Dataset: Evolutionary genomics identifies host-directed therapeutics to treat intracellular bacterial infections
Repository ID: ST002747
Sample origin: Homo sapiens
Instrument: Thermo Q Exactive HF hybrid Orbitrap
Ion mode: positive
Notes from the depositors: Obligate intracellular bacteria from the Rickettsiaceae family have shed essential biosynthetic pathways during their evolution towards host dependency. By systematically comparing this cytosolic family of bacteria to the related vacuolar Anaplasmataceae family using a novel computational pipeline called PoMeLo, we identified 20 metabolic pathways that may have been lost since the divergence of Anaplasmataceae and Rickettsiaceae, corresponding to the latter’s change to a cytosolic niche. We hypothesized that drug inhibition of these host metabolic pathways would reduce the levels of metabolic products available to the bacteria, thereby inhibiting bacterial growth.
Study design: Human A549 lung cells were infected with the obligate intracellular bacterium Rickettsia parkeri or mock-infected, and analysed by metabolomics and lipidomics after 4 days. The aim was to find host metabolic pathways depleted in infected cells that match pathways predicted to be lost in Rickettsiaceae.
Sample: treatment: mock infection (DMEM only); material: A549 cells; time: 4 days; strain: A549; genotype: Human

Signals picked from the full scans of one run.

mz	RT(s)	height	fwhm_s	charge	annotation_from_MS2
193.1434	72	1.2e7	2	1	C9H21O4+
97.9688	72	6.5e6	2	-
237.1695	72	4.2e6	3	1	C11H25O5+
210.1700	72	3.8e6	2	1	C9H24NO4+
238.2012	72	3.0e6	2	1	C11H28NO4+
181.0260	73	4.3e6	2	-
198.0525	73	3.2e6	2	-	C5H13NO5P+
141.9586	74	4.0e7	2	-
113.9637	74	9.6e6	3	-
97.9688	74	6.6e6	4	-
209.1383	75	5.5e6	2	1	C9H21O5+
226.1648	75	4.3e6	2	-
98.5120	75	2.0e7	5	-
89.5068	75	4.8e6	9	-
141.9586	75	4.1e7	5	-
100.0757	75	4.4e6	15	-
113.9637	76	1.0e7	8	-
112.0180	76	3.0e6	9	-
111.0203	76	7.4e6	8	-
217.1182	76	5.5e6	2	1	C9H17N2O4+
100.0757	77	1.8e7	2	1
74.0965	77	1.6e7	10	-
270.1910	77	3.2e6	2	-	C11H24O6 [M+NH4]+
139.9879	77	1.0e7	6	-
111.0204	77	7.2e6	2	-
112.1121	77	4.1e6	13	-	C7H14N+
97.9688	78	5.9e6	2	-
223.1540	78	5.3e6	3	1
291.1987	78	5.1e6	2	1
396.9027	78	6.3e6	4	1
289.2485	78	3.0e6	2	1
244.1907	79	2.3e7	2	1	C13H26NO3+
226.1801	79	1.1e7	2	1
250.9725	79	9.3e6	2	1
464.8903	79	3.7e6	2	1
291.9990	79	3.5e6	3	-
532.8777	79	3.5e6	2	1
134.0634	79	6.6e6	3	1	C5H12NOS+
114.0914	81	6.2e7	2	1
323.1423	81	7.0e6	2	1	C16H23N2O3S+
203.1026	81	3.2e6	2	-	C8H15N2O4+
100.0757	82	1.3e7	2	1
209.1383	82	5.6e6	2	-	C9H21O5+
170.1175	82	4.9e6	2	-
188.1281	82	4.5e6	2	-
133.0760	83	4.9e6	2	-
195.1226	83	2.4e8	2	1
212.1492	83	3.6e7	2	1
141.9586	83	3.5e7	8	-
239.1488	83	3.4e7	2	1	C10H23O6+
256.1754	83	3.0e7	2	1	C10H22O6 [M+NH4]+
732.5536	83	2.7e7	2	1
760.5847	83	2.3e7	2	1	PC 34:1, C42H82NO8P [M+H]+
240.1805	83	1.8e7	2	1
300.2016	83	1.7e7	2	1	C12H26O7 [M+NH4]+
344.2278	83	1.0e7	2	1
758.5691	83	1.0e7	2	1
706.5381	83	7.1e6	2	1
388.2540	83	7.0e6	2	1
718.5739	83	6.1e6	2	1
97.9688	83	6.1e6	11	-
432.2802	83	5.2e6	2	1
786.6003	83	5.1e6	2	1
730.5379	83	4.5e6	2	1
476.3065	83	3.7e6	2	1
283.1750	83	3.4e6	2	-
133.0859	83	3.3e6	3	-
746.6052	83	3.3e6	2	1
110.0201	83	5.5e7	4	-
98.5120	83	3.3e7	3	-
89.5068	83	6.9e6	3	-
109.0224	83	3.6e6	3	-
704.5223	83	3.2e6	2	1
287.8886	84	1.4e7	6	-
110.5219	84	4.1e6	3	-
330.9155	84	3.8e6	7	-
151.0965	85	4.4e7	2	1	C6H15O4+
168.1230	85	1.9e7	2	1
196.1544	85	6.2e6	2	-
89.0597	85	3.5e6	2	-
102.1277	85	4.5e6	5	-	C6H16N+
123.0552	85	1.4e9	2	1	Nicotinamide, C6H6N2O [M+H]+
124.0586	85	9.0e7	2	1
328.9152	85	2.0e7	7	1
112.1121	85	5.6e6	5	-	C7H14N+
305.8992	85	4.2e6	6	-
84.0808	85	3.6e6	6	1
102.0914	85	3.3e6	2	-
79.0212	86	2.8e7	3	1
98.5120	86	1.5e7	3	-
118.0651	87	4.5e6	19	-
74.0964	88	1.2e7	8	-
141.9586	89	2.4e7	5	-
110.0201	89	1.4e7	18	-
112.1121	89	5.7e6	4	-	C7H14N+
102.1277	89	4.3e6	25	1	C6H16N+
130.1589	91	8.0e8	4	-
130.1590	94	6.1e8	6	-
123.0553	94	2.9e7	6	-	Nicotinamide, C6H6N2O [M+H]+
146.9803	94	1.5e7	47	-
74.0965	94	1.3e7	6	-
172.9563	94	6.5e6	33	-
141.9586	95	1.9e7	3	1
141.9586	97	1.8e7	3	-
74.0965	99	1.3e7	4	-
130.1589	101	7.9e8	2	-
141.9586	101	1.9e7	2	-
74.0964	101	1.2e7	3	-
139.0502	101	3.2e6	17	1	C6H7N2O2+
131.1624	104	9.1e7	12	1
123.0553	104	1.7e7	6	-	Nicotinamide, C6H6N2O [M+H]+
74.0964	104	1.1e7	4	-
112.1121	104	4.7e6	10	-	C7H14N+
130.1589	105	1.0e9	8	1
201.9756	105	3.2e6	34	-
141.9586	105	1.4e7	8	-
130.1635	106	7.6e6	9	-
130.1534	107	7.2e6	9	-
322.3063	107	3.6e6	3	1
130.1323	107	3.3e6	4	-
98.5120	107	4.9e6	15	-
118.0651	107	4.7e6	9	-
130.1544	108	6.4e6	4	-
130.1314	108	3.4e6	9	-
74.0965	111	1.1e7	9	-
199.9752	113	2.0e7	36	-
298.0967	113	1.4e7	7	1	5'-methylthioadenosine, C11H15N5O3S [M+H]+
112.1121	113	5.0e6	9	-	C7H14N+
241.0017	113	3.4e6	33	1
180.1018	113	3.1e6	5	1
141.9586	114	1.1e7	4	-
102.1277	116	3.6e6	7	-	C6H16N+
74.0964	117	9.9e6	6	-
112.1121	117	4.6e6	7	-	C7H14N+
168.0655	117	4.6e6	28	-	C8H10NO3+
141.9586	118	1.0e7	2	-
141.9586	122	9.2e6	7	-
118.0651	122	4.5e6	5	-
98.5120	122	3.7e6	6	-
112.1121	123	4.7e6	6	-	C7H14N+
98.5120	127	3.4e6	3	-
112.1121	128	4.5e6	3	-	C7H14N+
98.5120	129	3.3e6	2	-
118.0651	130	4.2e6	10	-
74.0964	130	8.2e6	5	-
112.1121	133	5.1e6	5	-	C7H14N+
141.9586	134	7.6e6	2	-
233.0954	135	2.9e7	34	-	C9H17N2O3S+
118.0651	136	4.0e6	3	-
234.0986	137	3.4e6	34	1
112.1121	137	4.9e6	3	-	C7H14N+
141.9586	139	8.6e6	5	1
74.0965	139	7.8e6	2	-
141.9586	140	9.3e6	2	-
118.0651	142	4.2e6	7	-
102.0550	142	7.9e6	4	1
141.9586	144	1.0e7	4	1
74.0965	144	7.5e6	3	-
112.1121	144	5.5e6	6	-	C7H14N+
141.9586	146	9.2e6	9	-
74.0965	147	6.7e6	2	-
112.1121	147	6.2e6	3	-	C7H14N+
74.0965	148	7.1e6	12	-
112.1121	149	6.7e6	7	-	C7H14N+
102.1277	154	3.4e6	9	-
61.0398	154	4.9e6	2	-
164.0739	155	5.2e6	5	1	Methionine methyl ester, C6H13NO2S [M+H]+
298.0967	156	3.2e6	9	-	5'-methylthioadenosine, C11H15N5O3S [M+H]+
61.0398	158	8.5e6	4	-
74.0965	159	5.7e6	3	-
118.0651	161	4.3e6	21	-
146.1175	162	1.1e7	7	1	C7H16NO2+
102.1277	162	3.6e6	6	-
61.0398	162	9.7e6	5	-
102.1277	164	3.6e6	4	-
61.0398	165	9.7e6	4	-
177.0772	166	6.1e6	23	1
61.0398	166	9.8e6	3	1
118.0651	167	4.1e6	3	-
141.9586	168	5.8e6	5	1
176.0739	168	7.6e7	24	-	C7H14NO2S+
178.0697	168	3.7e6	19	-
102.1277	169	5.0e6	3	-
61.0398	169	8.1e6	2	-
61.0398	170	5.5e6	4	-
118.0651	170	3.9e6	5	-
185.0968	172	3.0e6	11	-
141.9586	175	5.3e6	6	-
118.0651	175	4.2e6	9	-
132.1019	177	3.5e6	6	1	C6H14NO2+
102.1277	178	2.5e7	12	-
74.0964	180	5.8e6	7	-
112.1121	180	3.1e6	4	-	C7H14N+
112.1121	184	3.5e6	4	-	C7H14N+
118.0651	184	4.1e6	2	-
176.0375	186	1.6e7	22	1	C6H10NO3S+
141.9586	190	4.6e6	4	-
112.1120	190	3.3e6	2	-	C7H14N+
102.1277	191	6.9e6	3	-
112.1121	191	3.7e6	2	-	C7H14N+
118.0651	192	4.4e6	12	-
141.9586	193	4.7e6	4	-
74.0964	196	5.6e6	27	-
112.1121	196	4.0e6	3	-	C7H14N+
112.1121	197	3.7e6	2	-	C7H14N+
118.0651	199	4.6e6	5	-
141.9586	200	4.3e6	4	-
112.1121	201	3.8e6	3	-	C7H14N+
102.1277	202	5.9e6	2	-
220.1178	203	5.0e7	13	1	pantothenic acid, C9H17NO5 [M+H]+
141.9586	204	4.0e6	2	-
118.0651	206	4.3e6	7	-
102.1277	208	9.0e6	10	-	C6H16N+
112.1120	208	3.7e6	4	-	C7H14N+
141.9586	208	4.4e6	8	-
237.1233	210	5.0e6	8	1	C12H17N2O3+
118.0651	214	4.5e6	19	-
141.9586	215	3.9e6	5	-
112.1121	216	3.9e6	3	-	C7H14N+
112.1121	219	3.8e6	4	-	C7H14N+
112.1120	223	4.2e6	4	-	C7H14N+
233.0589	225	1.9e7	14	-	C8H13N2O4S+
118.1226	226	2.2e7	13	1	C6H16NO+
112.1121	226	4.0e6	3	-	C7H14N+
74.0964	228	5.1e6	16	-
112.1121	228	4.0e6	3	-	C7H14N+
198.1852	233	5.7e6	340	-	C12H24NO+
112.1121	233	4.1e6	5	-	C7H14N+
196.0968	233	3.5e6	8	1	C10H14NO3+
118.0651	235	4.3e6	3	-
112.1121	237	4.1e6	7	-	C7H14N+
118.1226	239	3.2e6	4	-	C6H16NO+
197.1729	241	4.5e6	340	-
141.9586	241	3.0e6	5	-
74.0964	241	4.7e6	14	-
118.0651	242	4.3e6	9	-
112.1121	245	4.0e6	2	-	C7H14N+
205.0641	246	4.6e6	36	-	C7H13N2O3S+
141.9586	246	3.0e6	3	-
102.1277	247	3.2e6	12	-	C6H16N+
196.1695	247	3.5e7	341	-	C12H22NO+
112.1121	247	4.2e6	7	-	C7H14N+
217.1546	248	5.1e6	10	1	C10H21N2O3+
141.9586	252	3.2e6	5	-
102.1277	252	3.1e6	3	-	C6H16N+
112.1121	253	4.2e6	3	-	C7H14N+
74.0964	255	5.7e6	12	-
141.9586	256	3.5e6	5	-
74.0964	257	9.3e6	3	-
112.1121	258	4.6e6	5	-	C7H14N+
74.0964	259	2.5e7	3	-
141.9586	259	3.8e6	2	-
118.0651	261	4.9e6	18	-
74.0964	263	5.0e7	4	1
130.0863	263	1.2e7	17	1	C6H12NO2+
112.1121	263	5.0e6	2	-	C7H14N+
141.9586	264	4.5e6	7	-
112.1121	265	4.5e6	2	-	C7H14N+
136.0618	265	3.1e6	6	-	C5H6N5+
112.1121	267	4.9e6	2	-	C7H14N+
74.0965	269	5.1e7	2	-
112.1121	269	4.9e6	4	-	C7H14N+
141.9586	269	4.8e6	4	-
203.1390	271	2.1e7	6	1	C9H19N2O3+
141.9586	271	5.2e6	3	1
118.0651	271	4.6e6	3	-
300.1916	272	5.3e6	6	-	C14H26N3O4+
112.1121	272	5.0e6	5	-	C7H14N+
760.5845	272	3.7e6	12	1	PC 34:1, C42H82NO8P [M+H]+
74.0964	273	5.5e7	2	-
732.5534	273	3.9e6	8	1
74.0964	274	6.4e7	5	1
118.0651	275	4.5e6	3	-
112.1120	276	5.3e6	3	-	C7H14N+
102.1277	276	4.2e6	6	-	C6H16N+
118.0651	278	5.2e6	2	-
141.9585	278	5.4e6	4	-
102.1277	278	3.8e6	2	-	C6H16N+
137.0457	279	4.3e6	2	-
118.0651	280	5.0e6	2	-
118.1226	283	6.8e6	4	-
141.9586	283	5.2e6	5	-
84.0808	283	3.2e6	13	-
137.0457	283	1.0e8	2	1
136.0618	285	4.1e6	20	-	C5H6N5+
112.1121	286	5.9e6	7	-	C7H14N+
100.1121	286	6.5e6	7	1	C6H14N+
137.0457	286	1.5e8	7	-
141.9586	286	4.2e6	3	-
112.1121	287	5.9e6	3	-	C7H14N+
118.1226	288	9.8e6	7	1
102.1277	289	4.8e6	12	-	C6H16N+
84.0808	289	3.3e6	3	-
141.9586	290	4.2e6	36	-
74.0965	290	5.1e6	3	-
118.1228	292	3.5e6	2	-
114.0662	292	4.4e7	10	-
112.1121	292	6.0e6	3	-	C7H14N+
84.0808	293	3.4e6	2	-
137.0457	294	1.5e8	3	-
117.0850	294	2.5e7	10	1
703.5745	295	1.3e7	10	1
134.0811	295	6.1e6	12	1	C5H12NO3+
102.1277	295	5.1e6	6	1	C6H16N+
137.0457	297	1.6e8	2	1
268.1038	297	1.1e8	17	1
189.1233	297	1.3e7	4	1
104.0706	297	7.7e6	10	1
136.0618	297	5.9e6	6	-	C5H6N5+
159.0276	297	4.7e6	20	-
167.0927	297	3.2e6	14	-	C7H11N4O+
404.1423	298	1.1e7	14	1
138.0491	299	7.4e6	4	-
118.0651	299	5.8e6	18	-
74.0964	299	5.0e6	6	-
102.1277	299	5.3e6	5	-	C6H16N+
84.0808	302	3.6e6	9	-
100.1120	303	4.3e6	3	1	Cyclohexylamine, C6H13N [M+H]+
118.0651	303	5.7e6	16	-
84.0808	304	3.5e6	10	-
102.1277	304	5.8e6	17	-	C6H16N+
74.0964	304	4.7e6	13	-
189.1232	306	9.9e6	5	-
104.1025	307	1.1e7	4	-
104.1260	307	5.1e6	2	1
113.1634	308	1.2e7	4	-
104.1009	308	4.0e6	7	-
104.1258	309	4.3e6	3	-
105.1103	309	1.0e8	4	-
104.0869	309	5.9e6	5	-
104.1027	309	1.4e7	5	-
104.1119	310	1.1e7	5	-
104.1069	311	1.9e9	9	1	C5H14NO+
105.1041	311	7.4e6	9	1
104.1272	313	4.9e6	4	-
90.0549	313	4.9e6	2	-
104.1133	313	3.4e6	8	-
104.1101	314	1.1e7	10	-
302.1960	314	1.0e7	3	1
104.0886	314	3.2e6	2	-
703.5745	314	1.4e7	5	1
494.3239	316	6.7e6	14	1
246.1699	317	2.1e7	7	1
529.3991	317	7.4e6	5	1
90.0550	317	6.4e6	5	1
524.3712	317	6.2e6	5	1	LPC 18:0, C26H54NO7P [M+H]+
158.0270	318	3.7e6	119	-
522.3553	318	5.8e6	9	-	LPC 18:1, C26H52NO7P [M+H]+
74.0964	320	4.3e6	3	1
496.3396	321	3.3e7	3	1	LPC 16:0, C24H50NO7P [M+H]+
233.1495	321	1.1e7	9	1	C10H21N2O4+
84.0808	321	3.0e6	18	-
118.0651	322	5.6e6	6	-
191.0484	325	4.1e7	12	-	C6H11N2O3S+
118.0651	325	5.1e6	2	-
74.0964	325	4.7e6	18	-
482.3604	325	1.2e7	6	1	LPC O-16:0, C24H52NO6P [M+H]+
202.1801	327	2.2e7	5	1	4-Hydroxy-1-(2-hydroxyethyl)-2,2,6,6-tetramethylpiperidine, C11H23NO2 [M+H]+
85.1322	328	2.6e7	2	-
85.1322	330	5.2e7	4	1
118.0651	330	5.5e6	6	-
496.3396	332	7.0e6	3	1	LPC 16:0, C24H50NO7P [M+H]+
76.0757	333	3.4e6	4	1
118.0651	333	4.7e6	2	-
175.1077	333	4.3e6	7	1
482.3603	335	4.0e6	4	1	LPC O-16:0, C24H52NO6P [M+H]+
120.0655	338	1.1e7	7	1
118.0651	339	5.5e6	6	-
90.0914	340	1.1e7	6	1
279.1702	340	3.2e6	7	1
232.1542	340	3.2e7	4	1	C11H22NO4+
219.1339	345	7.8e6	6	1
118.0651	346	5.4e6	10	-
790.5586	348	3.8e6	4	1
74.0600	349	3.0e6	2	-
762.5274	349	4.8e6	4	1	PS 34:1, C40H76NO10P [M+H]+
161.0920	350	1.1e7	5	1	C6H13N2O3+
74.0601	353	9.7e6	5	1
147.0764	354	6.7e6	6	1
118.0651	357	5.5e6	4	-
106.0863	359	6.2e6	2	-	C4H12NO2+
118.0651	359	4.9e6	2	-
144.0655	360	5.2e6	7	-	C6H10NO3+
118.0651	361	4.9e6	2	-
106.0862	361	1.8e7	5	1	C4H12NO2+
245.1858	362	3.3e7	5	1
161.0920	363	1.7e7	6	-	C6H13N2O3+
118.0651	363	4.4e6	2	-
118.0651	365	5.3e6	3	-
90.0913	368	3.6e6	3	-	C4H12NO+
137.0750	368	3.8e6	4	-
90.0914	369	3.8e6	2	1	C4H12NO+
140.0897	371	3.9e7	4	-
514.2870	371	3.0e6	2	1	C23H40N5O8+
279.1701	371	6.1e6	4	1	H-Leu-Phe-OH, C15H22N2O3 [M+H]+
118.0651	371	5.7e6	4	-
137.0708	373	8.8e8	7	1	1-Methylnicotinamide, C7H9N2O [M]+
138.0680	373	6.6e6	6	1
221.1697	373	3.2e6	2	2
60.0558	373	1.0e7	3	-
